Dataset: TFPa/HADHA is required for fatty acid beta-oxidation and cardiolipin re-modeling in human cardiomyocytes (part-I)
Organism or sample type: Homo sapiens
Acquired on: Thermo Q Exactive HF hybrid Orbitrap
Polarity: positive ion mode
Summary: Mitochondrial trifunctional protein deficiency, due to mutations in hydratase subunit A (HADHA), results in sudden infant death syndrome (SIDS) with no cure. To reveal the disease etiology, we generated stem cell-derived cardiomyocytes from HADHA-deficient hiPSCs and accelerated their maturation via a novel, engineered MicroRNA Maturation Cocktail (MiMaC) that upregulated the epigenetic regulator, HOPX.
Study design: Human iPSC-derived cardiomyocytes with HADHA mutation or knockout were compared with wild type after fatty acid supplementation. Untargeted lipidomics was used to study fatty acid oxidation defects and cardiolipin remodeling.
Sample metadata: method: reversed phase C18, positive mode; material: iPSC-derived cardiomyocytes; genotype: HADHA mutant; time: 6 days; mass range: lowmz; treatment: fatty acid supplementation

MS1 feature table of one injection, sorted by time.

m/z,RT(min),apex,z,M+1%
855.6576,5.62,4.5e5,1,35
546.5238,5.62,4.3e5,-,-
732.6103,5.62,4.1e5,-,-
179.8911,5.62,4.0e5,-,-
812.5249,5.62,3.4e5,-,-
759.6379,5.62,3.2e5,-,-
758.6043,5.62,2.3e5,-,-
179.8955,5.62,2.3e5,-,-
732.5532,5.62,1.5e5,-,-
214.1013,5.62,7.9e5,-,-
200.0738,5.62,3.8e5,-,-
226.2165,5.62,1.6e5,-,-
144.1747,5.63,5.1e5,-,-
764.5605,5.63,1.2e6,-,-
186.1351,5.63,6.1e5,-,-
186.1402,5.63,4.3e5,-,-
186.3862,5.63,2.8e5,-,-
167.0339,5.63,1.7e5,-,-
236.1675,5.64,5.9e5,-,-
603.5347,5.64,4.5e5,1,29
231.1094,5.64,1.6e5,-,-
188.0548,5.65,2.6e5,-,-
214.1472,5.65,2.3e5,-,-
820.5836,5.65,2.0e5,-,-
766.5351,5.67,1.5e6,1,46
186.1439,5.67,1.1e6,-,-
186.1493,5.67,6.8e5,-,-
186.3948,5.67,5.2e5,-,-
638.6084,5.67,4.9e5,1,43
818.6021,5.67,4.9e5,-,-
304.2136,5.67,3.7e5,-,-
186.3999,5.67,3.0e5,-,-
187.0573,5.67,2.2e5,-,-
131.1622,5.67,1.7e6,-,-
668.6192,5.67,5.9e5,1,43
160.0227,5.67,4.3e5,-,-
352.2483,5.67,4.2e5,-,-
214.1052,5.67,3.5e5,-,-
142.0039,5.67,2.9e5,-,-
214.0706,5.67,2.8e5,-,-
